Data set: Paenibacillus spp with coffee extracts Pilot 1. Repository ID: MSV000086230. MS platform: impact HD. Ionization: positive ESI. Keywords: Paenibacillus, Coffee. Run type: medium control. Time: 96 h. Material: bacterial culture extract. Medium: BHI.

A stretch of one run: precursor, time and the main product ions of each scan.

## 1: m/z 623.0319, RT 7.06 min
MINOR, ≤ 10 %: [104.9566 186.9686 214.9444 228.9663 351.9507 371.9573 373.9544 391.9698 395.9598 457.9796 541.0055]
MAJOR, > 10 %: [184.8639 331.9427 393.9607 413.9729 415.9602 455.9815 475.9894 477.9832 540.0020 558.0121 623.0302]

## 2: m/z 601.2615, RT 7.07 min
MINOR, ≤ 10 %: [104.9556 185.8595 228.9620 284.7986 346.7740 521.2653]
MAJOR, > 10 %: [184.8650 186.9705 266.8727 519.2568 520.2620]

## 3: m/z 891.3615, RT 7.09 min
MINOR, ≤ 10 %: [184.8647 228.9648 284.7952 346.7686 415.1369 416.1414 499.1966 587.5509]
MAJOR, > 10 %: [891.3594]

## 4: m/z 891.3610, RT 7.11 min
MINOR, ≤ 10 %: [176.0364 186.9672 228.9638 254.9619 334.8725 378.9638 415.1355 499.2067 519.2520 587.5593]
MAJOR, > 10 %: [891.3602]

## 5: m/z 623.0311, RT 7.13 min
MINOR, ≤ 10 %: [176.0395 186.9692 228.9629 289.9293 291.9256 353.9485 373.9544 411.9742 457.9869]
MAJOR, > 10 %: [184.8638 331.9428 351.9514 393.9598 413.9689 415.9641 455.9823 475.9893 477.9856 540.0039 541.0057 558.0145 623.0309]

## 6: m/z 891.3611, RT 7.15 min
MINOR, ≤ 10 %: [104.9546 184.8622 214.9436 228.9630 415.1355 416.1375 499.1955]
MAJOR, > 10 %: [891.3607]

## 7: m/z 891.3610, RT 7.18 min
MINOR, ≤ 10 %: [104.9560 228.9664 262.8463 268.9786 415.1375 416.1406 499.1889 500.1999]
MAJOR, > 10 %: [891.3604]

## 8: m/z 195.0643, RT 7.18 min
MAJOR, > 10 %: [83.0205 110.0359 123.0091 138.0347 195.0637]

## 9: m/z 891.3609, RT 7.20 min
MINOR, ≤ 10 %: [104.9545 175.0104 186.9705 214.9454 228.9655 254.9608 266.8715 268.9823 366.8102 415.1405 588.5427 685.4428]
MAJOR, > 10 %: [184.8646 891.3558]

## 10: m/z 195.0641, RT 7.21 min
MINOR, ≤ 10 %: [109.0064 123.0097 139.0393]
MAJOR, > 10 %: [110.0350 138.0348 195.0640]

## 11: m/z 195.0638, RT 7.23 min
MINOR, ≤ 10 %: [69.0005 70.0208 83.0201 139.0377 154.0445]
MAJOR, > 10 %: [110.0361 123.0096 138.0343 195.0652]

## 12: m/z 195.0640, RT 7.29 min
MINOR, ≤ 10 %: [70.0224 83.0205 98.0242 154.0444]
MAJOR, > 10 %: [110.0353 123.0096 138.0351 195.0641]

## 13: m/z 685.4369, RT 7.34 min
MINOR, ≤ 10 %: [104.9565 172.9545 176.0388 184.8630 186.9694 228.9638 268.9826 284.7973 519.2540 520.2607 521.2703]
MAJOR, > 10 %: [685.4362]

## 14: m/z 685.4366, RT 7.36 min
MINOR, ≤ 10 %: [104.9557 184.8624 186.9719 228.9641 519.2579 520.2567 683.4449]
MAJOR, > 10 %: [685.4360]

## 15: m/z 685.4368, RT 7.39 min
MINOR, ≤ 10 %: [104.9564 172.9538 184.8646 186.9736 519.2574 520.2584]
MAJOR, > 10 %: [685.4369]

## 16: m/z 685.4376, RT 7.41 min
MINOR, ≤ 10 %: [184.8640 186.9699 268.9854 519.2569 520.2628]
MAJOR, > 10 %: [685.4372]

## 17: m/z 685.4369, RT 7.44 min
MINOR, ≤ 10 %: [104.9553 186.9688 228.9665 268.9806 519.2563 520.2618]
MAJOR, > 10 %: [685.4373]

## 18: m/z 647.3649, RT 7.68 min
MINOR, ≤ 10 %: [104.9560 172.9554 176.0396 184.8620 186.9709 235.0207 254.9674 266.8756 268.9833 284.7999 308.8798 331.0042 645.5443]
MAJOR, > 10 %: [647.3647]

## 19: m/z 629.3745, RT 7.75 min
MINOR, ≤ 10 %: [172.9544 175.0131 176.0382 196.9687 214.9460 228.9653 268.9814 627.5330]
MAJOR, > 10 %: [104.9554 184.8646 186.9702 629.3735]

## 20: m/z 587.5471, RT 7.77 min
MINOR, ≤ 10 %: [104.9556 172.9515 176.0354 177.0428 184.8636 186.9720 188.9455 323.1475 520.2627 521.2605 585.4483 585.5295]
MAJOR, > 10 %: [519.2566 587.5473]

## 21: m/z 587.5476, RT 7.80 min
MINOR, ≤ 10 %: [104.9556 166.9831 172.9554 176.0376 184.8644 186.9722 235.9680 254.9622 268.9804 323.1452 520.2608 521.2630 585.4390 585.5353]
MAJOR, > 10 %: [519.2571 587.5461]

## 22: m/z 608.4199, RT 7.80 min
MINOR, ≤ 10 %: [172.9522 175.0076 176.0387 184.8635 209.9194 228.9614 254.9667 282.2664 299.2917 310.2968 605.4116]
MAJOR, > 10 %: [104.9556 186.9696 608.4173]

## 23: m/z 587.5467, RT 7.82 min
MINOR, ≤ 10 %: [104.9552 120.9510 172.9558 176.0398 184.8618 186.9697 211.0333 266.8757 268.9829 284.8000 343.2050 520.2612 547.8990 585.4452 585.5363]
MAJOR, > 10 %: [519.2602 587.5472]

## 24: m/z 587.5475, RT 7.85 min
MINOR, ≤ 10 %: [64.9309 104.9562 156.9588 166.9833 172.9534 176.0391 184.8650 186.8656 186.9712 196.9706 226.8527 254.9649 362.1704 418.2493 474.3102 520.2585 521.2668 530.3807 585.4481 585.5314]
MAJOR, > 10 %: [519.2567 587.5465]

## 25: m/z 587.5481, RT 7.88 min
MINOR, ≤ 10 %: [64.9330 104.9562 166.9841 172.9524 176.0369 184.8622 186.9698 196.9684 240.9463 254.9677 266.8802 418.2513 474.3026 520.2641 579.9220 585.4485 585.5331]
MAJOR, > 10 %: [519.2582 587.5477]

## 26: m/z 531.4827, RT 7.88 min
MINOR, ≤ 10 %: [90.9369 104.9549 105.9587 123.0362 132.9540 172.9516 175.0083 176.0425 184.8636 186.9701 196.9681 228.9586]
MAJOR, > 10 %: [531.4829]

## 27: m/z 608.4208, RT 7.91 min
MINOR, ≤ 10 %: [104.9563 116.1090 160.9899 166.9781 172.9517 176.0408 184.8629 228.9631 254.9647 268.9810 605.4177 605.5331 606.3935 606.4559]
MAJOR, > 10 %: [186.9719 608.4202]

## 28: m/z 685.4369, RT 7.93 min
MINOR, ≤ 10 %: [186.9709 519.2571 520.2573]
MAJOR, > 10 %: [685.4373]

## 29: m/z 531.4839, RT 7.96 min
MINOR, ≤ 10 %: [161.9874 166.9823 172.9498 175.0067 176.0405 176.9879 184.8630 187.9729 196.9707 228.9639 268.9797 299.1056 301.1926 458.3874]
MAJOR, > 10 %: [104.9557 186.9686 531.4833]

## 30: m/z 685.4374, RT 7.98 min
MINOR, ≤ 10 %: [104.9553 186.9701 268.9812 519.2588 520.2640]
MAJOR, > 10 %: [685.4374]
